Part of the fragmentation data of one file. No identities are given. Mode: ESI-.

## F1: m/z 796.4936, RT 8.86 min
(403.262,9999);
(279.233,5161);
(78.959,3227);
(421.272,2416);
(709.521,2149);
(267.271,2080);
(253.218,2055);
(698.513,1561);
(281.250,885);
(96.970,465)

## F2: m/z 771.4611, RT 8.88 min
(281.248,9999);
(255.233,9589);
(152.996,5668);
(673.479,4851);
(391.226,4011);
(78.959,2866);
(417.241,2179);
(96.960,795);
(96.970,786);
(282.252,709)

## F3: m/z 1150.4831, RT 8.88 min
(96.970,9999);
(176.936,4367);
(856.556,3996);
(194.946,2197);
(532.606,1278);
(790.772,1161);
(83.909,1142);
(611.922,1128)

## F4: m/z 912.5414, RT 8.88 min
(727.532,9999);
(283.263,9364);
(152.996,7450);
(814.562,6098);
(419.258,6044);
(307.265,4113);
(78.959,3872);
(281.248,3357);
(309.279,1777);
(766.455,1025)

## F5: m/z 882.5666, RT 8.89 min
(96.970,9999);
(78.959,3003)

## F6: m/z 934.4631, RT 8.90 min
(281.249,9999);
(716.529,5014);
(255.233,4458);
(836.481,2946);
(96.970,2473);
(78.959,1842);
(198.918,1384);
(283.263,1178);
(216.928,831);
(152.996,748)

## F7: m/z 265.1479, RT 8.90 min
(265.148,9999);
(96.960,3083)

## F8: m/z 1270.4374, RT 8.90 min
(216.929,9999);
(198.918,3415);
(657.135,2020);
(230.239,1700);
(288.062,1665);
(401.095,1637);
(199.802,1587);
(104.897,1322)

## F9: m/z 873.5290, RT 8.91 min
(281.250,9999);
(775.547,5327);
(283.264,3010);
(630.260,1688);
(325.317,1645);
(422.950,1413);
(66.092,1371)

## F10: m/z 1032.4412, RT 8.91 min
(281.248,9999);
(836.478,7553);
(216.929,6337);
(716.519,5439);
(198.919,4382);
(96.970,3242);
(283.264,1594);
(78.959,1269);
(255.233,1044);
(727.537,978)

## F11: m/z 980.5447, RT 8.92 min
(96.970,9999);
(78.959,2573);
(176.936,1545);
(194.947,1072)

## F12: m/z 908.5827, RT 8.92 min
(96.970,9999);
(78.959,3462)

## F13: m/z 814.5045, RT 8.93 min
(281.249,9999);
(255.233,3628);
(283.264,3286);
(716.526,2328);
(152.996,1821);
(307.265,1129);
(727.531,1091);
(78.959,1070);
(419.257,1030);
(437.268,458)

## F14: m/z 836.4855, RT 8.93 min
(281.249,9999);
(255.233,4025);
(716.528,2019);
(96.970,1271)

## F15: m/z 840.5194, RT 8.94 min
(281.249,9999);
(742.543,1783);
(152.996,1247);
(335.295,809);
(753.550,679);
(309.280,605);
(78.959,591);
(337.309,550)

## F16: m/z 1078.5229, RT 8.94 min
(96.970,9999);
(78.959,3899);
(194.947,2309);
(176.936,1789);
(882.562,1246)

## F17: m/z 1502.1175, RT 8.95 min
(281.249,9999);
(716.526,4545);
(255.233,2815);
(1120.208,479)

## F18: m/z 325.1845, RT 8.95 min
(325.185,9999);
(183.013,170);
(142.182,113);
(50.055,83)

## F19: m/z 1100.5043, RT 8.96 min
(216.929,9999);
(198.918,7001);
(96.970,4162);
(78.959,4148);
(614.306,991);
(361.189,888);
(428.752,874);
(177.148,799);
(230.733,790)

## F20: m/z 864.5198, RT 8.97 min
(303.233,9999);
(283.265,4997);
(766.543,3078);
(480.310,817);
(259.243,774);
(305.249,621);
(140.012,427)

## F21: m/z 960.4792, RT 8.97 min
(281.249,9999);
(742.543,3071);
(862.490,1817);
(96.970,1587);
(78.959,1097);
(198.919,925);
(216.929,405)

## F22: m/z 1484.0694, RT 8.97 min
(281.249,9999);
(303.233,7592);
(766.546,4621);
(716.524,4438);
(283.265,3720);
(255.233,2715);
(925.791,851);
(158.922,807);
(259.128,787);
(901.467,763)

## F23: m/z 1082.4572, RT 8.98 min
(303.234,9999);
(886.499,6357);
(766.545,6074);
(216.928,5620);
(96.970,4062);
(283.265,3911);
(198.918,3669);
(1078.411,1241);
(78.959,1102);
(796.906,1050)

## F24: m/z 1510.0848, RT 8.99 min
(281.249,9999);
(303.233,5297);
(766.541,3518);
(742.540,3383);
(283.265,2863)

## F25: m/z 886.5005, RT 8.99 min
(303.233,9999);
(283.265,4870);
(766.545,2583);
(96.970,1673);
(480.311,593);
(259.244,567);
(265.251,460);
(202.912,460);
(78.959,430);
(705.774,422)

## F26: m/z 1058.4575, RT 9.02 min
(281.249,9999);
(216.929,5781);
(862.512,5766);
(742.539,3942);
(198.918,3244);
(96.970,1885);
(202.254,574);
(568.187,546);
(568.084,534);
(708.789,528)

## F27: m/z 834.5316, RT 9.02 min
(303.234,9999);
(283.264,5595);
(766.543,2031);
(303.268,1363);
(155.066,1229);
(596.761,1211);
(107.929,1155);
(786.005,1094);
(63.901,1011);
(104.060,940)

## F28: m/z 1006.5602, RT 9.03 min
(96.970,9999);
(78.959,3393);
(303.233,1181);
(194.947,866);
(882.876,732);
(531.467,684);
(626.316,645);
(94.999,466)

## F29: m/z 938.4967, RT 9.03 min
(281.249,9999);
(742.541,3840);
(96.969,738);
(276.222,603);
(111.873,591);
(632.616,517);
(653.854,499);
(613.552,498);
(91.091,488);
(384.998,485)

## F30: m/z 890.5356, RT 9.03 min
(329.249,9999);
(303.233,6576);
(792.559,6093);
(283.265,5424);
(305.249,4909);
(307.265,3112);
(309.280,2627);
(96.969,1504);
(308.268,1357);
(241.013,718)

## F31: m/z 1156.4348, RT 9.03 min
(862.495,9999);
(281.248,9857);
(216.929,8061);
(742.539,2859);
(96.970,2536);
(782.112,1915);
(1040.583,1650);
(468.345,1466);
(136.861,1421);
(177.193,1367)

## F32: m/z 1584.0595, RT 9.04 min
(281.249,9999);
(742.542,7758);
(281.219,703);
(1481.621,562);
(784.084,487);
(346.994,474);
(480.840,469);
(365.619,406)

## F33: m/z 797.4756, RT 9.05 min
(281.248,9999);
(152.996,3657);
(417.239,2093);
(699.498,1918);
(78.959,856);
(435.250,695);
(271.138,651);
(307.262,618);
(96.960,610);
(330.108,544)

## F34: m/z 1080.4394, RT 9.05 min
(281.249,9999);
(96.969,4621);
(742.541,3886);
(216.928,2932);
(964.455,2612);
(78.959,1470);
(198.918,1452);
(300.866,1384);
(653.166,957);
(478.292,743)

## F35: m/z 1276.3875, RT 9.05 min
(336.887,9999);
(281.249,8417);
(300.866,6767);
(742.543,6088);
(318.877,5859);
(964.444,2428);
(216.928,1922);
(421.479,1599);
(365.142,1572);
(509.670,1444)

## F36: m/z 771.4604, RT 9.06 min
(255.233,9999);
(281.249,7660);
(673.484,6616);
(152.996,6152);
(78.959,4497);
(391.227,2802);
(417.242,2412);
(409.236,1765);
(96.960,985);
(96.970,665)

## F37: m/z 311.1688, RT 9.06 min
(311.169,9999);
(183.013,293);
(292.025,66);
(192.792,62);
(205.956,61);
(81.033,57)

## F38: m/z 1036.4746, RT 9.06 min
(742.542,9999);
(281.249,9774);
(194.947,3027);
(176.936,2375);
(96.970,2197);
(593.517,1531);
(537.137,1452);
(641.094,1415);
(543.136,1410);
(141.845,1214)

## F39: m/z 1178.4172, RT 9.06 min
(281.248,9999);
(742.545,7568);
(300.866,7275);
(318.876,6806);
(964.451,6528);
(216.929,3044);
(198.918,2459);
(859.363,2241);
(821.380,2162);
(472.053,1935)

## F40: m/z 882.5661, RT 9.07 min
(96.970,9999);
(78.959,2697)

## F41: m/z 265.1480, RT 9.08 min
(265.148,9999);
(96.960,2851)

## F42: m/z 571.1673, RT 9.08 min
(473.190,9999);
(474.192,436)

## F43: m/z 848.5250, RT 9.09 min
(331.265,9999);
(305.249,6249);
(750.549,4863);
(436.283,961);
(694.976,835);
(388.211,824);
(456.849,788);
(660.163,763);
(249.944,711);
(140.013,709)

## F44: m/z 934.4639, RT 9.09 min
(253.218,9999);
(96.970,4904);
(836.482,3488);
(283.265,3171);
(716.530,2986);
(281.248,1467);
(198.918,1075);
(255.235,768);
(844.497,754);
(551.937,722)

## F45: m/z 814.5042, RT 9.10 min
(253.218,9999);
(283.264,4357);
(716.527,2866);
(281.249,2644);
(305.249,2512);
(152.996,1289);
(311.297,1137);
(78.959,1083);
(255.234,896);
(96.970,740)

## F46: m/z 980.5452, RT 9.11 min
(96.970,9999);
(78.959,2807);
(176.936,1108);
(534.594,668);
(194.947,612);
(431.254,609);
(316.997,586);
(459.259,522);
(125.100,514);
(225.851,496)

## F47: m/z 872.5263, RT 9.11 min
(327.234,9999);
(774.545,7270);
(283.242,5834);
(464.314,1968);
(96.970,1778);
(328.237,1127);
(78.959,1120);
(446.304,1050);
(186.063,884);
(230.998,846)

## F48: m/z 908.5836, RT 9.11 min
(96.970,9999);
(78.959,3134);
(271.742,431);
(348.874,401)

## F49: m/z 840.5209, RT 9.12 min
(281.249,9999);
(283.264,4751);
(152.996,2470);
(742.542,2411);
(279.233,1943);
(96.970,1815);
(78.959,1542);
(753.546,1398);
(333.280,1149);
(419.257,1081)

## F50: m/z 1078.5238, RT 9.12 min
(96.969,9999);
(78.959,3862);
(194.947,3440);
(882.568,1131);
(635.729,1034);
(636.901,926);
(694.588,926);
(301.020,876);
(661.206,871);
(179.024,789)

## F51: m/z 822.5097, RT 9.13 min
(305.249,9999);
(724.532,2264);
(436.283,1099);
(418.272,436)

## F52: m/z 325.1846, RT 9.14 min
(325.185,9999);
(183.012,251);
(91.912,59);
(128.839,55)

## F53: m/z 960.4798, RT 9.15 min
(281.249,9999);
(742.542,6406);
(96.970,3728);
(279.232,3303);
(862.513,3042);
(198.918,2834);
(283.265,2146);
(307.266,2046);
(78.959,978);
(255.233,765)

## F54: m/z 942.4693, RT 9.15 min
(305.249,9999);
(724.529,4111);
(844.490,2015);
(96.970,1703);
(436.282,1371);
(198.919,1098);
(78.959,702)

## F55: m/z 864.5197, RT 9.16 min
(303.233,9999);
(283.266,5483);
(766.536,4643);
(281.248,724);
(224.816,702);
(480.312,684);
(435.141,628);
(97.990,615);
(315.258,579);
(403.453,569)

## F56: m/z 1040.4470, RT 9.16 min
(305.249,9999);
(216.929,5371);
(844.492,5195);
(724.530,3349);
(96.970,2566);
(198.919,2232);
(436.283,1029);
(78.959,602);
(991.179,597);
(747.136,557)

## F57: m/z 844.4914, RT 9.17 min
(305.249,9999);
(281.249,4157);
(724.528,2021);
(295.263,1824);
(436.284,1476);
(784.589,1016);
(78.959,431)

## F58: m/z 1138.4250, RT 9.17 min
(305.250,9999);
(216.929,9799);
(844.492,5673);
(96.970,2741);
(314.904,2450);
(724.531,2243);
(643.641,1925);
(541.044,1656);
(822.208,1611);
(975.263,1592)

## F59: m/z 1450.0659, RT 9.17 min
(305.249,9999);
(724.529,3962);
(436.284,1283)

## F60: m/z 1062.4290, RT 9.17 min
(305.249,9999);
(724.528,4314);
(96.970,2254);
(78.959,2075);
(216.929,1893);
(300.867,1622);
(946.453,1551);
(436.284,1410);
(844.488,1335);
(956.171,1310)

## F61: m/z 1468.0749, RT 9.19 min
(305.249,9999);
(281.248,5078);
(279.233,2502);
(742.542,1964);
(306.254,1782);
(743.542,1518);
(283.262,1405);
(724.531,1354);
(1175.712,1344);
(774.198,1202)

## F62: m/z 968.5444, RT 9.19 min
(96.970,9999);
(305.250,6410);
(78.959,3005);
(750.547,2800);
(176.936,1860);
(870.512,1072);
(194.948,684);
(934.238,602);
(462.297,597);
(610.587,492)

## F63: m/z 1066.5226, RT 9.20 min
(96.970,9999);
(78.959,5283);
(305.249,5283);
(216.930,3213);
(194.947,3056);
(750.546,1813);
(176.936,1803);
(870.517,1775);
(198.919,1224);
(102.959,1076)

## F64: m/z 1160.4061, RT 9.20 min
(305.248,9999);
(724.527,3459);
(300.866,2993);
(318.874,2912);
(216.927,2472);
(1015.353,2458);
(844.486,2270);
(198.917,2192);
(641.737,2010);
(153.071,1584)

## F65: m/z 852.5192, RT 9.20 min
(291.233,9999);
(305.249,7558);
(283.265,4240);
(754.547,3718);
(269.249,2024);
(130.111,593);
(287.237,506);
(800.258,504);
(365.852,494);
(78.959,470)

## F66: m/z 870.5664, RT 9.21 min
(96.970,9999);
(305.249,5434);
(78.959,3069);
(750.551,1442);
(462.299,473);
(670.597,417)

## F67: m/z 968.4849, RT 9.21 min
(305.249,9999);
(96.970,5327);
(750.547,3901);
(78.959,1885);
(870.511,1703);
(462.301,515);
(176.936,410)

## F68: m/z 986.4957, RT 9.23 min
(307.265,9999);
(281.248,6581);
(768.560,4397);
(96.970,3447);
(888.516,2632);
(78.959,1123);
(216.929,940);
(198.919,655);
(374.849,572)

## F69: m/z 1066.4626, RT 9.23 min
(305.249,9999);
(870.501,6274);
(216.928,5722);
(96.970,5312);
(750.546,5185);
(198.918,3420);
(78.959,2446);
(666.532,792);
(462.303,755);
(181.800,655)

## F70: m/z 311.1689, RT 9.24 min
(311.169,9999);
(91.317,299);
(183.013,288)

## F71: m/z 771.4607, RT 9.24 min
(255.233,9999);
(281.249,7851);
(152.996,5361);
(673.484,4570);
(308.268,4536);
(417.241,3567);
(391.227,3132);
(283.256,2683);
(309.272,2632);
(307.263,2234)

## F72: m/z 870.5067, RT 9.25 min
(305.249,9999);
(96.970,5258);
(78.959,1656);
(750.543,773);
(270.887,535);
(462.299,506);
(634.288,494);
(474.540,486);
(451.142,460);
(265.961,424)

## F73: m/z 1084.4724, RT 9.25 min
(307.264,9999);
(216.928,9833);
(281.249,9174);
(768.555,8085);
(888.528,6274);
(96.969,3269);
(78.959,2868);
(198.918,2827);
(640.976,1675)

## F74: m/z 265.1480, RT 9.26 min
(265.148,9999);
(96.960,3132);
(91.316,447)

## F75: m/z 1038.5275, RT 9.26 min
(96.970,9999);
(78.959,3056);
(194.947,2846);
(176.937,2396);
(842.575,556);
(789.971,480);
(245.176,415)

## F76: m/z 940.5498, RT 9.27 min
(96.970,9999);
(78.959,2147);
(176.936,1954);
(194.947,1634)

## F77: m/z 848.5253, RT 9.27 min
(305.249,9999);
(750.547,2324);
(462.300,1208);
(444.290,410)

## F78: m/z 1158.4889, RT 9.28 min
(216.929,9999);
(198.918,5537);
(96.970,3791);
(314.904,1020);
(463.143,526);
(596.385,499);
(334.930,468);
(163.929,467);
(148.862,455)

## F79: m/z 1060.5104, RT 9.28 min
(216.929,9999);
(198.918,7118);
(96.970,5029);
(78.959,1393);
(999.839,762);
(706.166,733);
(705.794,731);
(838.517,704);
(509.551,666);
(88.953,630)

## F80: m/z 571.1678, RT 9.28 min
(473.190,9999);
(474.191,483)

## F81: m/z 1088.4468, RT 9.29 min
(305.249,9999);
(216.929,7177);
(198.918,3398);
(78.959,2203);
(96.970,1904);
(318.876,1810);
(870.672,1766);
(373.930,1549)

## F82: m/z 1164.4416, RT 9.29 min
(870.502,9999);
(216.929,8695);
(305.247,5351);
(537.937,2749);
(641.819,2749);
(919.468,2658);
(916.120,2649);
(1156.865,2573);
(441.386,2340);
(155.978,2292)

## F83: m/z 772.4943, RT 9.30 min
(255.233,9999);
(227.202,2929);
(674.515,2917);
(436.284,919);
(256.237,826);
(78.959,744);
(281.251,687);
(96.969,608);
(152.996,424)

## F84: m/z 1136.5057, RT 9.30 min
(96.970,9999);
(194.947,2619);
(78.959,2568);
(176.937,2076);
(866.250,1739);
(132.999,1644);
(330.981,1501);
(146.014,1289)

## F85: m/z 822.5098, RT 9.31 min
(305.249,9999);
(724.526,1070);
(436.285,668);
(96.969,503);
(112.060,449);
(91.100,442);
(247.047,421);
(226.119,416)

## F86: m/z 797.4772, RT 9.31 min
(281.249,9999);
(255.233,3081);
(417.238,2600);
(152.996,2424);
(699.497,1471);
(78.959,1339);
(700.524,865);
(615.523,785);
(529.599,754);
(468.460,739)

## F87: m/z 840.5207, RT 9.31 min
(279.233,9999);
(283.264,5131);
(742.543,3320);
(281.249,2389);
(152.995,1224);
(96.970,791);
(333.280,743);
(753.549,633);
(78.959,594);
(419.256,590)

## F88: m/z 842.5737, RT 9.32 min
(96.970,9999);
(78.959,3230);
(279.233,1011);
(280.237,756)

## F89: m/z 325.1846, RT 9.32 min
(325.185,9999);
(183.012,222);
(121.072,67);
(90.899,65);
(184.860,60);
(118.103,57)

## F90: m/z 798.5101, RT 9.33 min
(281.249,9999);
(255.233,5395);
(700.531,3581);
(78.959,668);
(436.282,668);
(462.301,539);
(96.970,505)

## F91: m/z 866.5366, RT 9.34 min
(305.249,9999);
(283.265,4331);
(307.265,3696);
(768.557,3596);
(281.250,1650);
(279.233,1356);
(96.970,1002);
(309.279,716);
(78.959,704);
(480.307,659)

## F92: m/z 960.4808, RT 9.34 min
(279.233,9999);
(742.544,6132);
(283.265,6074);
(96.970,2522);
(281.250,2477);
(877.504,1728);
(862.350,1282);
(753.199,1241);
(166.139,1182);
(425.884,1163)

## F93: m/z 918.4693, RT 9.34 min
(281.249,9999);
(700.531,4421);
(255.233,2673);
(96.970,2629);
(198.918,1888);
(820.492,1285);
(78.959,1199);
(436.282,995);
(335.294,519);
(241.012,508)

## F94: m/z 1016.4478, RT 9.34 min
(281.249,9999);
(216.929,6874);
(700.534,6157);
(820.499,5995);
(198.919,3471);
(96.970,3327);
(78.959,1011);
(269.256,961);
(403.658,941);
(801.703,923)

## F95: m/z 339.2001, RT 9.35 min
(339.200,9999);
(329.212,208);
(120.143,203);
(83.965,193)

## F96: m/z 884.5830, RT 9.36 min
(96.970,9999);
(78.959,3086);
(198.035,664);
(63.095,635);
(65.969,617)

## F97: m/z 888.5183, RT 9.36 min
(283.264,9999);
(309.281,6718);
(329.250,4423);
(241.012,3955);
(152.996,2362);
(792.558,2269);
(285.259,1747);
(419.255,855);
(78.959,794);
(223.001,734)

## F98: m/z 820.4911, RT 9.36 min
(281.249,9999);
(700.530,1925);
(255.233,1617);
(436.284,986);
(96.970,485)

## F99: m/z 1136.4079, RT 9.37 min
(281.248,9999);
(318.876,8803);
(300.867,8153);
(700.532,6899);
(336.890,6479);
(216.928,6240);
(96.970,3532);
(922.442,3342);
(198.919,2993);
(78.959,2492)

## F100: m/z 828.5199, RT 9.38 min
(281.249,9999);
(269.250,3181);
(730.541,2661);
(267.234,2478);
(283.265,515);
(152.995,489);
(466.294,486);
(295.267,427);
(140.012,417)

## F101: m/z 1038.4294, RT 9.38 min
(281.249,9999);
(700.533,7406);
(96.970,6933);
(300.868,1831);
(198.918,1804);
(318.876,1743);
(78.959,1734);
(820.485,1422);
(176.935,1072);
(581.825,1050)

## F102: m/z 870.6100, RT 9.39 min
(96.970,9999);
(303.233,3064);
(78.959,2478);
(750.545,917);
(281.249,489)

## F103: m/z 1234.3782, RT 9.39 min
(336.889,9999);
(318.877,8451);
(281.250,7787);
(300.866,5307);
(700.522,2614);
(940.458,2380);
(698.705,1590);
(304.713,1426);
(440.403,1412);
(449.875,1349)

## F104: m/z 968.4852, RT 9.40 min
(303.233,9999);
(750.547,5024);
(870.508,3791);
(96.970,3235);
(464.315,2237);
(198.918,990);
(78.959,768);
(446.306,690);
(305.249,652);
(300.216,579)

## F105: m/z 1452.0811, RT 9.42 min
(303.233,9999);
(281.248,9252);
(750.550,7851);
(700.529,3657);
(166.033,844);
(219.023,823);
(294.119,807)

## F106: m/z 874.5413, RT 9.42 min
(329.249,9999);
(776.566,4592);
(464.315,1503)

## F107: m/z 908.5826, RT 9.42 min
(96.970,9999);
(78.959,3315)

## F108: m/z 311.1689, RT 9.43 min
(311.169,9999);
(183.012,290);
(149.097,76);
(308.071,50)

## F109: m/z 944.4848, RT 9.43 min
(281.249,9999);
(726.545,3842);
(96.970,1867);
(846.508,1836);
(198.918,632);
(78.959,442)

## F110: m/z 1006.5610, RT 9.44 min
(96.970,9999);
(78.959,3662);
(176.936,1284);
(194.947,1037)

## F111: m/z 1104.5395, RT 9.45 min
(96.970,9999);
(78.959,5165);
(194.947,2425);
(176.937,1516);
(908.582,998);
(543.567,520);
(539.644,503);
(1003.452,491);
(486.418,435)

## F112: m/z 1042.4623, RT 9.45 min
(281.249,9999);
(216.929,5058);
(726.548,4274);
(846.503,3906);
(96.970,3408);
(198.918,1515);
(289.991,919);
(78.959,895);
(947.116,862);
(889.423,854)

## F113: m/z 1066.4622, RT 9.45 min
(303.233,9999);
(96.970,3833);
(870.503,3415);
(216.928,2898);
(556.008,1814);
(432.464,1763);
(255.778,1726);
(175.141,1639);
(93.083,1533)

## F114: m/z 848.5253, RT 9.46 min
(303.233,9999);
(750.548,3144);
(464.315,1805);
(305.249,916);
(259.243,739);
(96.970,582)

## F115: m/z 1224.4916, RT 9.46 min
(216.928,9999);
(198.918,5893);
(96.970,1626);
(825.875,1360);
(524.013,1116);
(917.752,1037)

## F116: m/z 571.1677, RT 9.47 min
(473.190,9999);
(474.192,475);
(491.201,445)

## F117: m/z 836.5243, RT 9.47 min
(305.249,9999);
(738.548,2296);
(450.301,558);
(187.025,525);
(648.412,524);
(372.180,497);
(96.919,489);
(101.107,440)

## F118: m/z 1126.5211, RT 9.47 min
(198.917,9999);
(216.929,9071);
(96.970,6904);
(78.959,2690);
(919.438,1760);
(455.327,1649);
(343.304,1462);
(419.920,1328);
(96.983,1236)

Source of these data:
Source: Homo sapiens
Mass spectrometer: Thermo Q Exactive Orbitrap
Extract: butanol-methanol (1:1)
Method: negative polarity, reversed-phase C18
Material: LNCaP AI cells
Strain: LNCaP AI
This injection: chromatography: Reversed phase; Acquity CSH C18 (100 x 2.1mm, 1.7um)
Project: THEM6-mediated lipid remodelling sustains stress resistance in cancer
